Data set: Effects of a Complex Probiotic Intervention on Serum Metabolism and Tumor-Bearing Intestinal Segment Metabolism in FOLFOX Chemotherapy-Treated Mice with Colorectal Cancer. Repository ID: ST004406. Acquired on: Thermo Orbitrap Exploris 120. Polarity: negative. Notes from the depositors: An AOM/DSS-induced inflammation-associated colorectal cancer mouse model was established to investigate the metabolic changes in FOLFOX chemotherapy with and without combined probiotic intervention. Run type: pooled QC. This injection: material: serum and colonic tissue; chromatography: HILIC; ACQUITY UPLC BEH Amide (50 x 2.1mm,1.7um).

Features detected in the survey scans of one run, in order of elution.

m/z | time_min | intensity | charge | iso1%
895.553 | 1.84 | 5.9e5 | - | -
985.659 | 1.84 | 5.6e5 | 1 | 61
808.507 | 1.84 | 4.7e5 | 1 | 40
250.057 | 1.84 | 4.4e5 | - | -
272.040 | 1.84 | 4.2e5 | - | -
1037.644 | 1.84 | 3.5e5 | 1 | 71
630.361 | 1.84 | 3.4e5 | - | -
510.318 | 1.84 | 3.2e5 | - | -
962.563 | 1.84 | 3.0e5 | - | -
1009.549 | 1.84 | 2.9e5 | - | -
421.192 | 1.84 | 2.8e5 | - | -
647.305 | 1.84 | 2.5e5 | - | -
180.077 | 1.84 | 2.3e5 | - | -
174.022 | 1.84 | 2.2e5 | - | -
294.031 | 1.84 | 2.1e5 | - | -
114.056 | 1.84 | 2.1e5 | - | -
126.030 | 1.84 | 1.9e5 | - | -
610.296 | 1.85 | 1.7e6 | - | -
100.004 | 1.85 | 1.6e6 | - | -
476.276 | 1.85 | 1.4e6 | 1 | 24
586.299 | 1.85 | 1.4e6 | 1 | 23
321.049 | 1.85 | 1.3e6 | - | -
275.008 | 1.85 | 1.1e6 | - | -
152.995 | 1.85 | 1.1e6 | - | -
362.049 | 1.85 | 1.0e6 | - | -
626.268 | 1.85 | 1.0e6 | - | -
521.259 | 1.85 | 9.7e5 | - | -
957.627 | 1.85 | 9.3e5 | 1 | 49
236.041 | 1.85 | 6.7e5 | - | -
537.233 | 1.85 | 5.4e5 | - | -
159.029 | 1.85 | 4.6e5 | - | -
782.496 | 1.85 | 4.2e5 | - | -
119.034 | 1.85 | 4.1e5 | - | -
330.023 | 1.85 | 3.6e5 | - | -
367.098 | 1.85 | 3.4e5 | - | -
255.046 | 1.85 | 3.0e5 | - | -
350.057 | 1.85 | 2.7e5 | - | -
268.030 | 1.85 | 2.7e5 | - | -
777.573 | 1.85 | 2.4e5 | - | -
986.558 | 1.85 | 2.2e5 | - | -
308.000 | 1.85 | 2.2e5 | - | -
215.018 | 1.85 | 2.0e5 | - | -
389.289 | 1.85 | 2.0e5 | - | -
276.036 | 1.85 | 1.9e5 | - | -
604.359 | 1.85 | 1.9e5 | - | -
641.088 | 1.85 | 1.6e5 | - | -
241.216 | 1.85 | 1.4e5 | - | -
574.298 | 1.87 | 1.9e6 | - | -
788.541 | 1.87 | 1.8e6 | 1 | 44
786.526 | 1.87 | 1.6e6 | 1 | 43
341.014 | 1.87 | 1.6e6 | - | -
558.331 | 1.87 | 1.3e6 | 1 | 24
583.335 | 1.87 | 1.3e6 | - | -
250.950 | 1.87 | 1.1e6 | - | -
534.354 | 1.87 | 6.7e5 | - | -
414.125 | 1.87 | 6.6e5 | - | -
261.090 | 1.87 | 5.5e5 | - | -
606.375 | 1.87 | 5.5e5 | 1 | 44
158.082 | 1.87 | 3.7e5 | - | -
779.589 | 1.87 | 3.5e5 | - | -
831.498 | 1.87 | 3.0e5 | - | -
309.014 | 1.87 | 2.8e5 | - | -
324.086 | 1.87 | 2.2e5 | - | -
115.998 | 1.87 | 1.9e5 | - | -
560.283 | 1.88 | 9.9e5 | - | -
556.318 | 1.88 | 4.6e5 | - | -
508.339 | 1.88 | 4.1e5 | - | -
171.040 | 1.88 | 2.9e5 | - | -
670.356 | 1.88 | 2.7e5 | - | -
178.994 | 1.88 | 2.4e5 | - | -
325.105 | 1.89 | 1.8e6 | 1 | 14
432.222 | 1.89 | 1.6e6 | 1 | 27
788.418 | 1.89 | 1.5e6 | 1 | 43
441.087 | 1.89 | 1.3e6 | - | -
730.377 | 1.89 | 8.4e5 | 1 | 27
349.075 | 1.89 | 8.1e5 | - | -
241.057 | 1.89 | 7.8e5 | - | -
457.060 | 1.89 | 7.1e5 | - | -
530.299 | 1.89 | 6.7e5 | - | -
914.435 | 1.89 | 5.7e5 | 1 | 38
807.498 | 1.89 | 5.7e5 | - | -
658.356 | 1.89 | 4.0e5 | - | -
365.049 | 1.89 | 3.7e5 | - | -
239.076 | 1.89 | 2.4e5 | - | -
223.038 | 1.89 | 2.2e5 | - | -
346.044 | 1.89 | 1.7e5 | - | -
303.049 | 1.90 | 1.5e6 | - | -
281.050 | 1.90 | 1.3e6 | - | -
557.134 | 1.90 | 1.3e6 | 1 | 27
506.323 | 1.90 | 1.2e6 | 1 | 34
687.185 | 1.90 | 1.2e6 | 1 | 38
263.039 | 1.90 | 8.8e5 | - | -
235.108 | 1.90 | 8.7e5 | - | -
280.066 | 1.90 | 8.3e5 | - | -
305.046 | 1.90 | 4.5e5 | - | -
972.440 | 1.90 | 4.1e5 | - | -
637.307 | 1.90 | 3.6e5 | - | -
786.402 | 1.90 | 3.5e5 | - | -
366.103 | 1.90 | 3.0e5 | - | -
494.323 | 1.90 | 2.6e5 | - | -
620.129 | 1.90 | 2.1e5 | - | -
248.972 | 1.90 | 2.0e5 | - | -
636.102 | 1.90 | 2.0e5 | - | -
287.062 | 1.90 | 1.7e5 | - | -
571.128 | 1.91 | 1.2e6 | 1 | 34
825.398 | 1.91 | 1.1e6 | - | -
608.354 | 1.91 | 1.0e6 | - | -
1071.312 | 1.91 | 9.0e5 | - | -
573.105 | 1.91 | 8.5e5 | 1 | 32
504.307 | 1.91 | 7.4e5 | - | -
825.214 | 1.91 | 5.7e5 | 1 | 46
841.188 | 1.91 | 4.5e5 | - | -
1093.479 | 1.91 | 3.3e5 | 1 | 73
478.096 | 1.91 | 3.0e5 | - | -
84.712 | 1.91 | 2.3e5 | - | -
352.088 | 1.91 | 2.3e5 | - | -
598.368 | 1.91 | 2.3e5 | - | -
663.131 | 1.91 | 2.0e5 | - | -
593.354 | 1.91 | 1.6e5 | - | -
1016.465 | 1.92 | 2.0e6 | 1 | 52
630.325 | 1.92 | 1.6e6 | 1 | 36
852.434 | 1.92 | 1.3e6 | 1 | 50
352.123 | 1.92 | 1.0e6 | 1 | 20
1014.450 | 1.92 | 9.5e5 | 1 | 65
221.011 | 1.92 | 9.4e5 | - | -
975.637 | 1.92 | 8.0e5 | 1 | 62
307.033 | 1.92 | 5.7e5 | - | -
672.333 | 1.92 | 5.6e5 | - | -
293.149 | 1.92 | 3.7e5 | - | -
798.379 | 1.92 | 3.5e5 | 1 | 42
300.191 | 1.92 | 3.0e5 | - | -
743.406 | 1.92 | 3.0e5 | - | -
212.082 | 1.92 | 2.8e5 | - | -
741.390 | 1.92 | 2.5e5 | - | -
768.355 | 1.92 | 2.5e5 | - | -
83.155 | 1.92 | 2.4e5 | - | -
492.307 | 1.92 | 2.0e5 | - | -
696.368 | 1.92 | 2.0e5 | - | -
498.351 | 1.92 | 1.8e5 | - | -
555.305 | 1.92 | 1.5e5 | - | -
265.118 | 1.93 | 1.8e6 | 1 | 16
1042.520 | 1.93 | 1.4e6 | 1 | 53
582.339 | 1.93 | 1.3e6 | - | -
864.471 | 1.93 | 9.2e5 | 1 | 42
291.056 | 1.93 | 8.6e5 | 1 | 18
390.168 | 1.93 | 8.6e5 | - | -
189.055 | 1.93 | 5.6e5 | - | -
115.021 | 1.93 | 4.7e5 | - | -
658.392 | 1.93 | 4.5e5 | - | -
987.673 | 1.93 | 4.3e5 | - | -
543.303 | 1.93 | 3.8e5 | - | -
592.322 | 1.93 | 3.7e5 | - | -
770.370 | 1.93 | 3.5e5 | - | -
494.359 | 1.93 | 3.4e5 | - | -
760.387 | 1.93 | 3.3e5 | - | -
221.092 | 1.93 | 2.7e5 | - | -
204.047 | 1.93 | 1.5e5 | - | -
379.085 | 1.94 | 1.9e6 | 1 | 16
569.355 | 1.94 | 1.6e6 | - | -
217.011 | 1.94 | 1.5e6 | 1 | 10
395.059 | 1.94 | 1.3e6 | 1 | 13
466.293 | 1.94 | 1.1e6 | - | -
552.328 | 1.94 | 1.1e6 | - | -
492.344 | 1.94 | 7.1e5 | 1 | 26
453.164 | 1.94 | 7.1e5 | - | -
837.435 | 1.94 | 5.4e5 | - | -
670.318 | 1.94 | 4.6e5 | - | -
985.661 | 1.94 | 4.1e5 | - | -
469.104 | 1.94 | 3.3e5 | - | -
290.059 | 1.94 | 2.5e5 | - | -
215.139 | 1.95 | 1.8e6 | - | -
564.364 | 1.95 | 1.4e6 | 1 | 23
594.375 | 1.95 | 1.2e6 | 1 | 25
89.032 | 1.95 | 8.2e5 | - | -
604.309 | 1.95 | 6.2e5 | 1 | 34
293.113 | 1.95 | 6.2e5 | - | -
261.054 | 1.95 | 5.0e5 | - | -
988.436 | 1.95 | 4.8e5 | - | -
273.126 | 1.95 | 4.7e5 | - | -
552.364 | 1.95 | 4.6e5 | - | -
261.045 | 1.95 | 4.2e5 | - | -
959.645 | 1.95 | 3.8e5 | - | -
438.124 | 1.95 | 3.1e5 | - | -
487.234 | 1.95 | 2.8e5 | - | -
644.302 | 1.95 | 2.2e5 | - | -
346.062 | 1.95 | 2.1e5 | - | -
748.424 | 1.96 | 1.7e6 | 1 | 41
145.050 | 1.96 | 1.4e6 | - | -
89.046 | 1.96 | 8.9e5 | - | -
734.407 | 1.96 | 7.7e5 | - | -
516.320 | 1.96 | 6.6e5 | - | -
811.418 | 1.96 | 6.5e5 | 1 | 55
1000.471 | 1.96 | 4.3e5 | 1 | 39
277.023 | 1.96 | 3.9e5 | - | -
933.629 | 1.96 | 3.8e5 | - | -
490.329 | 1.96 | 3.7e5 | - | -
632.376 | 1.96 | 3.6e5 | - | -
144.066 | 1.96 | 2.7e5 | - | -
618.360 | 1.96 | 1.8e5 | - | -
568.360 | 1.98 | 1.3e6 | - | -
171.027 | 1.98 | 1.1e6 | - | -
616.345 | 1.98 | 8.2e5 | 1 | 37
526.313 | 1.98 | 6.0e5 | - | -
241.092 | 1.98 | 5.0e5 | - | -
576.326 | 1.98 | 4.8e5 | - | -
917.594 | 1.98 | 4.5e5 | - | -
656.338 | 1.98 | 3.7e5 | - | -
592.299 | 1.98 | 3.3e5 | - | -
123.027 | 1.98 | 2.5e5 | - | -
746.409 | 1.98 | 2.5e5 | - | -
718.341 | 1.98 | 2.3e5 | - | -
553.227 | 1.98 | 1.9e5 | - | -
350.057 | 1.98 | 1.9e5 | - | -
211.081 | 1.98 | 1.8e5 | - | -
389.289 | 1.98 | 1.8e5 | - | -
159.029 | 1.98 | 1.5e5 | - | -
526.349 | 1.99 | 1.3e6 | - | -
527.308 | 1.99 | 6.8e5 | - | -
549.290 | 1.99 | 5.0e5 | - | -
556.360 | 1.99 | 4.9e5 | - | -
541.325 | 1.99 | 4.3e5 | - | -
187.001 | 1.99 | 4.1e5 | - | -
393.197 | 1.99 | 3.9e5 | - | -
529.324 | 1.99 | 3.3e5 | - | -
565.264 | 1.99 | 2.8e5 | - | -
537.254 | 1.99 | 2.3e5 | - | -
546.315 | 1.99 | 2.2e5 | - | -
219.174 | 1.99 | 1.5e5 | - | -
97.004 | 1.99 | 1.5e5 | - | -
392.032 | 2.00 | 7.0e5 | - | -
240.098 | 2.00 | 6.8e5 | - | -
330.202 | 2.00 | 6.1e5 | 1 | 14
450.296 | 2.00 | 5.5e5 | - | -
590.330 | 2.00 | 4.5e5 | - | -
174.001 | 2.00 | 3.4e5 | - | -
380.141 | 2.00 | 3.1e5 | - | -
353.054 | 2.00 | 3.0e5 | - | -
148.040 | 2.00 | 1.9e5 | - | -
706.377 | 2.01 | 2.0e6 | 1 | 35
283.081 | 2.01 | 1.6e6 | - | -
523.274 | 2.01 | 1.0e6 | 1 | 28
501.292 | 2.01 | 7.3e5 | - | -
539.248 | 2.01 | 6.3e5 | - | -
542.344 | 2.01 | 6.2e5 | - | -
303.093 | 2.01 | 5.0e5 | - | -
106.041 | 2.01 | 4.8e5 | - | -
520.300 | 2.01 | 3.9e5 | - | -
550.312 | 2.01 | 3.8e5 | - | -
259.129 | 2.01 | 3.1e5 | - | -
210.037 | 2.01 | 3.0e5 | - | -
231.035 | 2.01 | 2.7e5 | - | -
485.088 | 2.01 | 2.6e5 | - | -
395.032 | 2.01 | 2.5e5 | - | -
566.286 | 2.01 | 2.5e5 | - | -
536.274 | 2.01 | 2.2e5 | - | -
275.057 | 2.01 | 2.1e5 | - | -
560.273 | 2.01 | 1.9e5 | - | -
325.201 | 2.01 | 1.8e5 | - | -
720.393 | 2.01 | 1.8e5 | - | -
158.061 | 2.01 | 1.7e5 | - | -
974.459 | 2.01 | 1.7e5 | - | -
189.975 | 2.01 | 1.6e5 | - | -
111.019 | 2.02 | 1.6e6 | - | -
515.308 | 2.02 | 5.8e5 | - | -
497.310 | 2.02 | 3.9e5 | 1 | 29
171.014 | 2.02 | 3.2e5 | - | -
418.109 | 2.02 | 2.2e5 | - | -
196.047 | 2.02 | 2.0e5 | - | -
136.891 | 2.02 | 2.0e5 | - | -
156.990 | 2.03 | 1.3e6 | - | -
424.281 | 2.03 | 9.2e5 | 1 | 22
109.040 | 2.03 | 6.1e5 | - | -
247.012 | 2.03 | 5.4e5 | - | -
239.986 | 2.03 | 2.7e5 | - | -
347.035 | 2.03 | 1.7e5 | - | -
234.009 | 2.03 | 1.4e5 | - | -
217.002 | 2.04 | 1.5e6 | 1 | 7
201.025 | 2.04 | 1.5e6 | 1 | 12
352.049 | 2.04 | 1.2e6 | - | -
368.023 | 2.04 | 6.9e5 | 1 | 12
349.075 | 2.04 | 6.4e5 | 1 | 11
134.894 | 2.04 | 5.5e5 | - | -
365.049 | 2.04 | 4.7e5 | - | -
188.035 | 2.04 | 2.1e5 | - | -
180.027 | 2.04 | 1.8e5 | - | -
453.001 | 2.04 | 1.6e5 | - | -
249.987 | 2.04 | 1.5e5 | - | -
114.936 | 2.04 | 1.5e5 | - | -
151.061 | 2.05 | 1.5e6 | 1 | 6
410.266 | 2.05 | 7.9e5 | - | -
284.061 | 2.05 | 7.1e5 | 1 | 9
99.008 | 2.05 | 5.5e5 | - | -
325.031 | 2.05 | 2.7e5 | - | -
184.061 | 2.05 | 1.9e5 | - | -
160.061 | 2.05 | 1.8e5 | - | -
147.066 | 2.05 | 1.8e5 | - | -
200.060 | 2.06 | 9.2e5 | - | -
287.056 | 2.06 | 8.7e5 | - | -
246.991 | 2.06 | 3.7e5 | - | -
257.042 | 2.06 | 1.7e5 | - | -
174.016 | 2.06 | 1.6e5 | - | -
249.078 | 2.07 | 7.9e5 | - | -
233.077 | 2.07 | 2.3e5 | - | -
248.082 | 2.07 | 1.8e5 | - | -
286.176 | 2.09 | 7.6e5 | - | -
349.171 | 2.09 | 3.2e5 | - | -
269.053 | 2.09 | 3.1e5 | 1 | 17
241.118 | 2.09 | 1.8e5 | - | -
453.284 | 2.10 | 1.5e6 | 1 | 27
369.227 | 2.10 | 1.2e6 | 1 | 22
470.274 | 2.10 | 5.2e5 | 1 | 31
279.134 | 2.10 | 3.8e5 | - | -
492.256 | 2.10 | 3.0e5 | 1 | 32
508.230 | 2.10 | 2.5e5 | 1 | 26
305.055 | 2.10 | 2.4e5 | - | -
197.066 | 2.10 | 1.9e5 | - | -
443.255 | 2.10 | 1.8e5 | - | -
489.282 | 2.10 | 1.4e5 | - | -
265.118 | 2.11 | 9.0e5 | - | -
291.044 | 2.11 | 4.9e5 | - | -
132.012 | 2.11 | 4.7e5 | - | -
235.038 | 2.11 | 2.2e5 | - | -
247.042 | 2.11 | 2.1e5 | - | -
255.159 | 2.11 | 2.1e5 | - | -
354.039 | 2.11 | 1.9e5 | - | -
287.186 | 2.11 | 1.9e5 | - | -
204.012 | 2.11 | 1.8e5 | - | -
213.066 | 2.11 | 1.8e5 | - | -
335.059 | 2.11 | 1.7e5 | - | -
368.049 | 2.11 | 1.5e5 | - | -
209.948 | 2.12 | 9.4e5 | 1 | 12
496.303 | 2.12 | 2.8e5 | - | -
339.013 | 2.12 | 2.4e5 | - | -
257.175 | 2.12 | 1.6e5 | - | -
191.082 | 2.13 | 2.4e5 | - | -
162.939 | 2.14 | 5.5e5 | - | -
189.033 | 2.14 | 3.8e5 | - | -
119.946 | 2.14 | 3.2e5 | - | -
225.926 | 2.14 | 2.0e5 | - | -
172.994 | 2.14 | 2.0e5 | - | -
201.124 | 2.15 | 1.4e6 | 1 | 10
343.128 | 2.15 | 2.7e5 | - | -
188.971 | 2.15 | 2.5e5 | - | -
259.075 | 2.15 | 2.0e5 | - | -
406.124 | 2.15 | 1.9e5 | - | -
286.101 | 2.15 | 1.5e5 | - | -
231.134 | 2.16 | 1.1e6 | 1 | 11
129.030 | 2.16 | 8.3e5 | - | -
86.024 | 2.16 | 4.0e5 | - | -
285.170 | 2.16 | 3.9e5 | - | -
269.066 | 2.16 | 3.8e5 | - | -
235.108 | 2.16 | 2.9e5 | - | -
363.151 | 2.16 | 2.2e5 | - | -
316.111 | 2.16 | 1.9e5 | - | -
187.108 | 2.16 | 1.6e5 | - | -
300.155 | 2.16 | 1.5e5 | - | -
251.103 | 2.18 | 2.0e6 | 1 | 12
288.083 | 2.18 | 8.5e5 | - | -
202.987 | 2.18 | 5.3e5 | - | -
306.070 | 2.18 | 5.0e5 | - | -
273.065 | 2.18 | 4.1e5 | - | -
187.009 | 2.18 | 4.1e5 | - | -
336.061 | 2.18 | 4.0e5 | - | -
336.080 | 2.18 | 3.1e5 | - | -
464.177 | 2.18 | 2.4e5 | - | -
322.043 | 2.18 | 2.4e5 | - | -
697.355 | 2.18 | 1.6e5 | - | -
340.067 | 2.18 | 1.6e5 | - | -
98.021 | 2.18 | 1.5e5 | - | -
306.057 | 2.19 | 8.5e5 | 1 | 11
305.073 | 2.19 | 8.5e5 | - | -
127.001 | 2.19 | 7.6e5 | - | -
328.039 | 2.19 | 4.5e5 | - | -
278.054 | 2.19 | 3.5e5 | - | -
142.975 | 2.19 | 2.5e5 | - | -
510.157 | 2.19 | 2.1e5 | 1 | 27
240.035 | 2.19 | 2.0e5 | - | -
548.158 | 2.19 | 1.9e5 | - | -
153.030 | 2.19 | 1.8e5 | - | -
573.153 | 2.19 | 1.7e5 | - | -
344.013 | 2.19 | 1.4e5 | - | -
160.040 | 2.20 | 1.4e6 | - | -
302.098 | 2.20 | 7.1e5 | - | -
204.029 | 2.20 | 6.7e5 | - | -
393.161 | 2.20 | 2.7e5 | - | -
330.166 | 2.20 | 2.4e5 | - | -
113.035 | 2.20 | 1.8e5 | - | -
142.050 | 2.20 | 1.8e5 | - | -
422.058 | 2.20 | 1.7e5 | - | -
324.080 | 2.20 | 1.7e5 | - | -
157.025 | 2.21 | 4.2e5 | - | -
259.012 | 2.21 | 2.8e5 | - | -
488.090 | 2.21 | 2.4e5 | 1 | 21
290.059 | 2.21 | 2.0e5 | - | -
294.994 | 2.22 | 1.9e5 | - | -
229.007 | 2.22 | 1.9e5 | - | -
255.046 | 2.22 | 1.8e5 | - | -
197.042 | 2.23 | 1.8e5 | - | -
101.980 | 2.23 | 1.5e5 | - | -
230.996 | 2.24 | 7.4e5 | - | -
